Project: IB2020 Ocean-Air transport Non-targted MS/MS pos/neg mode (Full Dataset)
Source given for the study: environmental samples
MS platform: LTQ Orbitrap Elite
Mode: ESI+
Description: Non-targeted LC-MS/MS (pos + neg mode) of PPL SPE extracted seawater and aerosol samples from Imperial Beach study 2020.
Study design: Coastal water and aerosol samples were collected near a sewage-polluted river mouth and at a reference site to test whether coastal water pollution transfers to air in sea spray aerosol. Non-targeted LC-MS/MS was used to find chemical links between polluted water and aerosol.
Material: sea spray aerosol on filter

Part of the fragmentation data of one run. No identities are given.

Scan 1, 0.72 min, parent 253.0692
253.067,100; 235.132,8; 235.059,4
207.136,3; 195.099,3; 182.998,3
179.033,3; 163.072,3; 123.044,3
64.942,3

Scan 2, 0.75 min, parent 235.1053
235.106,100; 217.157,3; 217.120,2
217.084,2; 217.012,2; 211.930,2
207.051,1; 189.126,2; 189.089,2
177.090,1; 175.110,2; 175.074,2
161.094,1; 151.038,49; 131.974,11
113.963,6; 111.053,16

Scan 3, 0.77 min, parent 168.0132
168.013,7; 153.997,3; 144.997,100
130.981,15

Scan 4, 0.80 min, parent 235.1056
235.106,100; 217.159,2; 217.123,2
217.086,2; 211.930,1; 207.055,1
193.122,2; 193.086,1; 189.127,1
189.091,1; 179.107,2; 175.112,2
175.076,2; 161.096,1; 151.038,49
131.974,5; 113.963,3; 111.053,17

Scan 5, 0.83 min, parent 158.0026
158.002,8; 148.018,7; 143.012,2
140.106,4; 140.070,3; 130.007,2
125.002,100; 123.116,3; 112.076,3
106.992,18; 102.091,7; 98.096,3
97.007,23; 95.050,3; 58.066,3

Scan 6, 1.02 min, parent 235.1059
235.106,100; 217.158,2; 217.120,3
217.100,1; 217.013,3; 207.053,6
189.091,1; 175.075,1; 163.028,2
161.096,1; 161.059,1; 151.039,46
147.080,1; 131.974,1; 113.963,1
111.053,15

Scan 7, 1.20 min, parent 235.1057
235.106,100; 217.159,2; 217.120,2
217.012,1; 193.122,1; 189.127,2
189.091,1; 175.111,1; 175.074,1
175.038,1; 165.054,1; 151.039,48
131.974,2; 111.053,16

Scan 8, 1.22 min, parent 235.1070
235.106,100; 217.158,2; 217.121,2
217.012,2; 207.065,1; 193.120,1
189.089,1; 189.053,1; 179.106,1
175.147,1; 175.111,1; 175.074,1
161.059,1; 151.039,47; 131.973,1
111.053,17

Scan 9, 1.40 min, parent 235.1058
235.106,100; 217.159,2; 217.121,1
217.097,1; 217.013,4; 189.127,1
179.107,1; 175.149,1; 175.112,2
163.076,1; 151.039,46; 147.080,1
133.101,1; 111.053,17

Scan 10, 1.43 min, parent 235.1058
235.106,100; 217.158,1; 217.122,1
217.086,1; 217.050,1; 217.013,3
207.065,1; 207.029,2; 193.049,1
189.128,1; 189.091,1; 179.070,1
175.148,1; 175.111,1; 175.075,1
175.039,1; 161.059,1; 151.039,47
137.096,1; 111.053,16

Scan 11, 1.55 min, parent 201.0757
201.073,100; 192.956,2; 187.023,4
183.080,2; 183.065,13; 179.800,2
177.070,2; 173.132,3; 173.096,5
173.059,3; 165.054,29; 159.116,3
155.070,31; 145.101,2; 141.054,9
141.017,3; 139.074,4; 138.904,2
137.059,26; 129.101,2; 123.044,3
109.064,3; 103.072,2; 102.987,2
95.049,4; 94.918,2; 93.070,3
81.070,3; 61.004,2; 59.913,2
54.924,1

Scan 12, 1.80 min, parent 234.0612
234.060,100; 216.138,4; 216.101,4
216.065,3; 216.035,1; 206.079,2
188.070,1; 174.092,1; 172.208,1
152.849,1; 151.038,6; 150.101,1
134.897,2; 99.917,1; 97.967,1
86.060,1

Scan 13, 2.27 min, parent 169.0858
169.087,100; 160.105,1; 160.057,2
155.034,1; 151.123,1; 151.075,24
151.038,3; 142.948,1; 141.091,6
141.055,8; 137.060,1; 137.024,1
133.065,2; 127.075,6; 127.039,2
125.096,1; 125.060,1; 123.080,16
123.043,3; 113.060,1; 113.023,1
111.044,4; 109.064,15; 109.028,2
107.086,1; 107.049,1; 105.069,3
99.044,2; 95.085,5; 95.049,2
85.029,1; 82.940,1; 81.070,3
79.055,2; 74.980,1; 71.049,1

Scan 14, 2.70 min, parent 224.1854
206.153,28; 206.117,100; 206.080,57
206.043,19; 196.095,13; 192.137,15
192.101,31; 192.065,10; 182.153,28
182.080,14; 180.064,6; 179.128,7
178.121,10; 178.085,18; 178.048,13
166.085,6; 165.090,15; 164.106,12
164.069,19; 155.973,9; 152.069,9
150.089,6; 138.053,11; 133.836,5
98.109,4; 98.059,10; 63.015,5

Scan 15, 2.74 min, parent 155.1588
155.159,100; 137.059,2; 130.010,2
121.098,73; 109.064,3; 92.060,27
91.054,16

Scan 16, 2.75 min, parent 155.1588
155.159,100; 130.009,2; 121.098,75
109.064,2; 92.060,29; 91.054,17

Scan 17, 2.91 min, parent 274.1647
257.101,63; 256.133,69; 256.096,89
256.061,76; 246.112,49; 242.078,32
240.144,44; 239.795,27; 238.051,29
232.096,100; 228.100,34; 228.064,84
222.054,29; 214.085,47; 214.048,26
211.096,52; 208.260,28; 202.085,30
180.160,37; 179.069,45; 100.047,45
99.044,47

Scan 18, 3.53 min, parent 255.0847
255.084,43; 237.111,7; 237.076,2
219.101,5; 209.117,5; 195.097,3
195.062,100; 191.106,3

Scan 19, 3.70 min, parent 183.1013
183.104,100; 165.146,1; 165.091,32
165.055,3; 155.106,12; 155.085,1
155.070,1; 155.048,1; 151.076,1
151.039,1; 147.080,3; 141.091,36
141.055,2; 137.096,14; 137.059,3
127.075,1; 125.059,1; 123.080,14
123.044,2; 119.085,3; 113.059,2
111.044,1; 109.101,1; 109.065,3
105.069,1; 105.033,1; 99.044,13
95.085,5; 95.049,2; 93.070,1
81.069,1

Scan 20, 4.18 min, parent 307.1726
307.173,75; 186.140,8; 185.136,100

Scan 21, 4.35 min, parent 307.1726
307.173,79; 186.140,8; 185.136,100

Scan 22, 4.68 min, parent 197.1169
197.118,100; 191.049,2; 187.054,3
185.038,3; 179.107,37; 179.070,4
169.122,2; 169.100,2; 169.065,2
165.090,2; 165.054,2; 161.096,10
155.106,35; 155.070,5; 153.091,1
151.112,10; 151.075,4; 139.075,7
137.096,16; 137.060,5; 135.117,8
133.101,7; 125.096,4; 123.080,2
123.044,2; 119.085,3; 113.060,2
109.101,6; 109.065,2; 107.085,5
105.068,1; 97.064,2; 95.084,3
95.049,2; 93.069,2; 71.011,2

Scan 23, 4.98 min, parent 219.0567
202.045,100; 201.127,12; 201.091,12
201.055,7; 191.143,3; 191.106,10
191.070,6; 183.117,2; 177.127,6
177.091,8; 177.054,3; 175.111,3
175.074,2; 173.133,7; 173.096,8
173.059,3; 163.112,3; 163.076,3
161.096,6; 159.117,9; 159.080,6
159.020,37; 149.096,3; 149.059,2
147.080,3; 145.101,4; 145.065,3
141.000,7; 135.081,3; 133.101,2
131.086,3; 125.005,17; 121.065,3
95.049,2

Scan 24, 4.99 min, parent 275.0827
275.083,17; 257.072,100; 193.101,11
133.064,3

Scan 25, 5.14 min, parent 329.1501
329.154,73; 311.168,3; 311.130,2
311.092,4; 301.108,3; 297.076,2
283.098,2; 269.080,3; 244.133,5
229.074,65; 213.079,17; 212.071,7
187.112,2; 180.099,100; 167.106,3
165.113,5; 164.104,7; 159.080,4
140.068,6; 138.053,3; 136.074,3
124.076,3; 124.037,11; 122.058,3
113.008,10; 94.026,6; 85.029,2
81.018,18

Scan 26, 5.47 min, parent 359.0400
359.040,100; 342.037,18; 341.214,1
341.174,1; 341.138,2; 341.100,1
327.087,1; 313.107,1; 301.107,1
299.127,1; 299.092,1; 273.130,2
260.066,1; 256.227,7; 238.217,1
235.060,1; 201.037,2; 191.070,1
189.091,1; 185.042,1; 175.075,1
170.073,2; 154.077,11; 153.071,1
137.060,1

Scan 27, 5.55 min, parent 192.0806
192.080,100; 174.090,1; 169.064,26
164.106,1; 164.069,1; 160.075,1
155.049,1; 152.060,1; 146.104,2

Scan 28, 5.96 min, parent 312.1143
312.114,100; 234.068,3; 220.060,5
219.057,60

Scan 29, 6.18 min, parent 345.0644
345.063,100; 327.231,5; 327.193,11
327.156,16; 327.120,11; 317.079,4
313.106,6; 309.185,5; 309.147,5
301.139,6; 299.162,8; 299.126,6
285.146,5; 285.108,14; 285.073,7
281.150,5; 271.150,4; 271.058,4
257.079,5; 229.048,4; 221.081,12
203.105,5; 193.085,12; 191.105,4
191.070,5; 189.111,4; 179.069,8
177.053,5; 161.095,4; 151.074,5
149.058,5; 145.064,4; 137.058,6
125.095,5; 109.100,5; 95.085,5

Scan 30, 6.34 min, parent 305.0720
305.072,100; 287.165,2; 287.128,1
287.063,1; 285.037,1; 273.112,3
269.151,1; 261.147,1; 259.169,1
259.133,1; 245.153,1; 245.116,1
245.080,1; 245.036,1; 241.159,1
231.101,1; 191.069,1; 151.039,1
149.060,1

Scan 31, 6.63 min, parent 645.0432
333.073,2; 332.065,3; 324.037,10
323.029,4; 309.049,2; 294.997,3
292.046,47; 291.039,100; 282.026,6
274.951,2; 265.042,2; 264.015,20
256.940,7; 238.984,3; 238.930,10
229.020,2; 220.973,5; 148.025,3
116.053,3; 100.075,4

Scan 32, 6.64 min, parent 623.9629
605.323,4; 581.632,3; 578.258,4
436.037,4; 434.039,4; 432.077,17
430.086,13; 410.321,4; 409.090,6
407.093,7; 379.989,14; 377.990,20
375.980,3; 364.014,7; 347.995,66
347.005,7; 345.998,71; 336.183,6
336.020,7; 321.132,3; 309.049,4
293.034,48; 292.042,10; 291.039,100
261.937,6; 248.983,9; 248.044,4
232.969,8; 230.973,44; 229.020,4
225.995,4; 214.978,8; 187.094,4
118.937,4; 94.062,44; 82.941,4

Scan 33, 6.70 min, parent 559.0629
559.063,100; 376.033,22; 337.106,35
326.044,59; 318.774,21; 310.067,62
279.949,25; 271.328,22; 229.143,38
228.193,25; 161.015,22; 125.878,27
71.047,21; 53.084,19

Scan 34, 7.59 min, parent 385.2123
385.212,39; 286.139,2; 285.136,42
269.141,10; 268.134,4; 237.165,5
236.162,100; 221.174,5; 220.167,14
194.115,3; 192.135,8; 191.140,4
180.099,6; 178.120,11; 166.084,4
164.104,10; 152.068,4; 150.089,10
140.068,9; 138.052,4; 136.073,5
124.037,3; 122.057,4; 113.008,14
108.042,3; 100.075,2; 94.026,11
81.018,25

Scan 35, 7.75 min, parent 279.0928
279.093,100; 261.184,1; 261.147,1
251.105,1; 235.111,13; 233.152,1
219.137,1; 219.056,2

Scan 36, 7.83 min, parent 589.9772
419.286,79; 347.229,100; 218.921,26

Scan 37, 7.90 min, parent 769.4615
769.463,100; 751.441,5; 709.439,48
691.430,11; 633.012,2; 622.559,2
202.044,2; 179.883,2; 179.071,2
174.925,2; 152.024,3; 120.837,2
92.934,3; 91.002,2

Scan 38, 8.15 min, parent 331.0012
176.989,18; 174.992,9; 116.994,9
100.988,3; 98.984,100

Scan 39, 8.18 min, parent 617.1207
321.053,91; 320.060,12; 319.057,100
255.113,4; 189.005,4; 188.017,3
187.009,8; 100.075,2

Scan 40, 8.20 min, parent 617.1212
321.053,92; 320.060,13; 319.057,100
255.113,4; 189.004,3; 188.017,3
187.009,8; 100.075,2
